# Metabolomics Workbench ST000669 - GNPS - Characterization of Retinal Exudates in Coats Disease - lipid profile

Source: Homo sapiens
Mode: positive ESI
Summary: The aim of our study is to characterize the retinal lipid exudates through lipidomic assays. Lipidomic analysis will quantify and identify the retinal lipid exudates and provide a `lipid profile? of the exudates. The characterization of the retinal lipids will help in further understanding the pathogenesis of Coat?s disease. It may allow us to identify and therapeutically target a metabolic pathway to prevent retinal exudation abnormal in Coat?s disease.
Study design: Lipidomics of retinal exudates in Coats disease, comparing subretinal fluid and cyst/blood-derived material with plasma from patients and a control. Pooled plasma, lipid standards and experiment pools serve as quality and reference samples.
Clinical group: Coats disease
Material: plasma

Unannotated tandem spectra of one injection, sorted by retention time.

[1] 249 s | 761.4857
M/Z,I
179.1068,42
184.0716,32
203.1419,19
219.1743,908
744.4581,86
761.4824,1000

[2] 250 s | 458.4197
M/Z,I
88.1128,1000
173.0429,94
174.0451,30
285.1664,91
286.1713,58
346.9413,20
377.3455,21
397.2913,36
398.2972,429
416.3011,146
441.3263,30
441.3559,30
458.4173,555

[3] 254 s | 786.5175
M/Z,I
59.0622,65
184.0732,146
396.2895,11
661.1003,6
786.5156,1000

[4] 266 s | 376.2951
M/Z,I
57.0721,10
71.0884,19
81.0712,9
85.1011,26
180.0653,13
198.0814,13
256.9654,357
267.2706,43
274.9666,89
285.2800,18
305.1512,11
316.0002,82
341.2065,23
341.2299,29
341.3029,122
359.3101,32
359.3274,40
374.2767,49
376.2946,1000

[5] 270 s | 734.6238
M/Z,I
59.0623,46
173.0428,54
285.1685,96
344.3485,31
396.2929,25
396.3967,114
397.2927,1000
397.4008,112
415.3027,147
734.6255,562

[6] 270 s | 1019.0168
M/Z,I
343.3492,45
344.3499,1000
681.6830,799
1019.0172,178

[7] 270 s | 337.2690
M/Z,I
59.0601,130
59.0698,391
201.0368,361
216.9435,1000
279.0912,567
319.2465,303

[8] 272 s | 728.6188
M/Z,I
113.1332,34
149.0234,376
167.0338,122
261.1489,55
279.1612,117
391.2844,1000
728.6258,24

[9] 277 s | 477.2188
M/Z,I
57.0717,24
147.1173,24
159.0798,29
193.0422,26
205.0411,25
213.1625,34
215.1434,97
223.0517,165
243.1747,38
271.2054,176
279.1151,271
305.0336,152
335.1775,501
361.0966,362
417.1599,1000
477.2176,35

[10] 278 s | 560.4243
M/Z,I
88.1124,328
165.0849,8
223.0890,49
371.2403,18
427.2853,73
441.3203,157
464.9783,27
477.0034,27
525.3989,29
560.4172,1000

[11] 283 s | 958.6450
M/Z,I
335.1779,26
509.1851,91
565.2476,110
621.3082,1000
958.6418,327

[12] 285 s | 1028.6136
M/Z,I
391.2831,22
509.1850,49
565.2464,92
621.3096,1000
638.3362,358
1028.6106,115

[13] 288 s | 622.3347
M/Z,I
215.1433,42
216.1466,34
223.0520,194
224.0556,94
241.0630,23
271.2058,77
272.2094,103
279.1142,154
280.1185,121
297.1250,20
335.1780,114
336.1810,156
397.0605,39
398.0641,42
433.1552,42
434.1580,57
453.1237,154
454.1268,265
509.1858,333
510.1892,1000
565.2485,111
566.2516,738
620.3282,25

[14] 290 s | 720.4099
M/Z,I
83.0865,11
100.1137,87
184.0733,128
185.0774,21
466.3535,5
509.1858,5
604.1976,10
621.3069,49
660.4077,22
702.5544,36
718.1064,7
718.2762,12
720.4162,1000

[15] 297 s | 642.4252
M/Z,I
105.0708,123
129.0551,20
337.1862,25
338.1862,22
385.2947,72
456.1306,29
505.3514,74
512.1933,112
513.1946,113
568.2584,55
569.2542,147
601.4437,28
624.3188,44
625.3217,1000
625.4083,964

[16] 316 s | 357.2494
M/Z,I
162.9475,33
340.3582,1000
348.2377,101
357.2504,109

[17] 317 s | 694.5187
M/Z,I
219.1781,29
448.7872,38
474.4577,40
474.4835,19
492.4662,21
492.4818,68
579.5372,404
597.2227,21
614.4807,11
654.4033,17
664.9560,41
664.9731,28
665.0082,11
694.5204,1000

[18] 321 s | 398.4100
M/Z,I
59.0631,1000
97.1017,31
155.0292,39
173.0481,41
340.3523,308
377.7475,81
381.3481,61
381.3587,153
398.4137,585

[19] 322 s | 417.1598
M/Z,I
57.0719,17
147.1155,121
162.9440,86
185.0730,15
215.1369,16
223.0489,67
229.0032,51
243.1805,52
279.1163,197
335.1687,62
335.1833,62
348.2517,188
357.2450,219
361.0965,128
417.1593,1000

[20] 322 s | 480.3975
M/Z,I
88.1147,309
89.1171,149
90.1223,15
137.1299,19
149.0223,20
164.1064,123
271.1259,26
398.2458,159
419.2539,196
439.3571,134
445.3667,681
462.3981,69
463.3835,206
480.4034,1000

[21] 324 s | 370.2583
M/Z,I
86.0978,8
104.1094,26
118.9142,56
136.9332,10
162.9496,194
222.0141,13
239.1435,79
240.0324,13
262.2463,152
262.2599,28
325.3289,62
335.3203,16
353.3411,64
361.2450,328
370.2575,1000

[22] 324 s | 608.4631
M/Z,I
86.0978,7
104.1015,10
104.1098,14
124.9978,6
184.0733,146
489.2382,11
590.4421,131
608.4673,1000

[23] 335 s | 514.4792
M/Z,I
88.1117,596
454.3857,52
514.4818,1000

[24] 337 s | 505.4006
M/Z,I
59.0628,769
503.7991,96
505.3978,1000

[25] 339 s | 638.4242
M/Z,I
88.1124,93
223.0455,39
271.2017,28
279.1129,55
335.1796,64
453.1216,73
509.1851,278
565.2449,222
621.2648,54
621.3112,1000
638.4327,396

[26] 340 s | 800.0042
M/Z,I
149.0291,165
167.0302,174
184.0719,853
219.1761,599
279.1617,253
391.2806,1000
392.2824,868
444.2169,213
783.4883,283

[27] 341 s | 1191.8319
M/Z,I
219.1744,261
627.5320,35
784.5225,127
801.5504,1000
1191.8357,32

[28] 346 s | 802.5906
M/Z,I
203.1434,22
219.1748,1000
220.1784,480
729.4647,29
785.5303,225

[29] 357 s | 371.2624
M/Z,I
59.0638,37
111.0474,82
118.9236,32
129.0573,77
149.1344,12
162.9485,200
180.9562,52
184.0739,52
222.0215,29
244.2050,15
264.2735,212
354.3777,55
362.2526,64
362.2671,125
371.2669,1000

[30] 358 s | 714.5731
M/Z,I
184.0735,487
502.4984,31
520.5071,42
542.4902,246
573.4860,331
666.4859,410
685.0222,92
703.5735,1000

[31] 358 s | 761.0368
M/Z,I
125.0024,8
184.0741,103
185.0798,27
186.0776,6
444.2135,15
478.3343,51
502.5015,26
520.4993,5
524.3163,44
609.9207,6
632.9279,48
652.4406,27
682.4543,26
703.5809,33
731.4935,35
758.5784,13
758.6289,24
761.0414,1000

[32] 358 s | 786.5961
M/Z,I
184.0736,157
543.4985,56
603.4957,32
666.4863,24
667.4859,159
725.5558,48
726.5555,832
727.4767,23
786.5845,1000

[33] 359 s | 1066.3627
M/Z,I
184.0718,146
542.4933,23
543.5011,29
666.4857,63
667.4661,19
667.5036,12
703.5757,518
704.5491,50
704.5859,204
705.6020,11
714.5601,18
715.0515,20
715.5813,30
725.5558,395
726.5234,31
726.5659,121
781.5482,11
806.5999,19
1066.3478,1000

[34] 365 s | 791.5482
M/Z,I
184.0737,285
185.0768,25
369.3517,160
370.3564,169
404.3892,62
405.3936,49
607.4581,14
608.4734,68
650.5328,16
703.5671,14
704.5800,22
732.4658,65
756.5680,17
757.5674,17
778.5052,18
778.5429,39
780.5481,53
780.5777,13
781.5364,13
781.5674,16
782.5656,610
783.5742,489
784.5770,28
785.5724,19
791.5431,1000

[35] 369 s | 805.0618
M/Z,I
146.9825,130
184.0747,290
413.2697,33
414.2590,40
465.2334,67
599.5023,220
600.5136,49
621.4854,845
622.4844,171
622.5109,29
745.4778,1000
746.4794,210
780.5402,33
782.5645,33
783.5673,31
784.5234,48
785.5800,37
801.9716,41
802.5110,47
803.5406,58
805.0590,86

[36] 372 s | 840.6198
M/Z,I
184.0738,146
782.5698,1000
840.6165,246

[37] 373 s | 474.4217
M/Z,I
59.0621,104
150.0693,34
151.0757,80
191.1060,45
377.3252,29
414.2668,65
416.3668,1000
439.3711,26
457.2743,40
457.4151,33
474.4171,411

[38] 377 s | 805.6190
M/Z,I
146.9823,68
184.0736,1000
600.5088,129
621.4856,199
622.4860,708
645.4825,88
745.4744,142
746.4814,849
769.4815,89
782.5704,450
783.5726,53

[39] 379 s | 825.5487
M/Z,I
184.0734,143
478.3341,76
491.2659,7
533.3054,7
550.3206,19
550.3359,39
569.3124,9
623.4897,27
642.5546,14
661.4371,16
697.4189,24
767.5673,10
773.5353,15
777.5223,15
782.5570,11
782.5870,37
783.5378,22
783.5600,13
784.5732,15
785.4392,11
806.5598,132
807.5601,26
807.6175,11
808.5374,26
808.5878,59
809.5898,22
810.6072,9
825.5500,1000

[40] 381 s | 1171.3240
M/Z,I
184.0730,261
717.5620,68
717.5911,262
718.5647,66
718.5986,218
720.6130,51
721.4667,63
744.5613,90
756.5372,57
758.5720,299
759.5665,70
759.5928,69
766.5720,131
767.5855,56
768.5560,59
768.5897,69
778.5522,61
780.5482,342
781.5638,76
782.5696,750
783.5694,252
784.5850,79
804.5148,65
804.5511,400
805.5639,60
806.5601,127
807.5660,67
1171.3282,1000

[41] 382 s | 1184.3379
M/Z,I
184.0733,123
621.4903,52
721.4792,37
744.5590,31
745.4767,123
746.4651,27
758.5726,167
759.5429,35
759.5774,27
768.5477,30
769.4773,62
770.5689,40
780.5397,138
780.5684,66
781.5330,53
781.5601,74
782.5672,947
783.5702,154
792.5882,76
793.5726,33
794.5759,69
804.5486,1000
805.5541,140
806.5659,138
807.5831,32
828.5132,35
828.5517,240
1184.3363,812

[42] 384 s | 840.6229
M/Z,I
184.0724,157
782.5656,1000

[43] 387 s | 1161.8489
M/Z,I
184.0732,186
758.5685,1000
759.5718,448
760.5701,38
780.5466,64
781.5590,71
782.5645,852
783.5721,391
804.5400,28
805.5510,39
806.5675,253
807.5730,127
808.5847,60
1161.8463,170

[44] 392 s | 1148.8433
M/Z,I
184.0735,105
721.4772,27
758.5637,1000
759.5728,187
780.5509,427
781.5496,193
782.5685,171
1148.8387,389

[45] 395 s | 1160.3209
M/Z,I
184.0731,162
597.4875,51
717.5887,64
718.5930,30
719.5935,32
721.4761,85
722.4893,24
745.4771,61
746.5648,52
758.5690,727
759.5701,137
760.5858,37
768.5925,28
770.5822,24
780.5490,1000
781.5509,190
782.5695,411
784.5900,23
786.6002,22
804.5495,422
805.5552,49
806.5706,22
809.5728,22

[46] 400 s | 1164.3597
M/Z,I
184.0728,228
185.0758,23
758.5677,591
759.5682,566
760.5779,200
761.5738,27
780.5511,28
782.5693,47
783.5697,54
784.5813,1000
785.5851,953
786.5895,280
806.5574,20
808.5745,34
809.5861,45
810.5953,41

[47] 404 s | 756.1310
M/Z,I
86.0990,26
184.0728,1000
185.0749,26
570.5120,97
570.5333,82
597.4933,89
614.4996,21
614.5366,21
615.5391,21
694.5201,265
696.4789,34
696.5258,23
721.4677,92
721.4783,29
721.4942,52
731.6066,562
735.5758,35
753.5882,964
754.6002,24

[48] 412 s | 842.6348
M/Z,I
184.0730,200
784.5832,1000

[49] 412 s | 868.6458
M/Z,I
184.0729,122
810.5977,1000
868.6457,259

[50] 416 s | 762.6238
M/Z,I
124.9997,32
184.0731,1000
185.0765,407
186.0778,175
760.1562,54

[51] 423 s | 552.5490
M/Z,I
252.2685,83
264.2687,872
282.2785,134
504.5119,32
516.5136,112
534.5236,1000
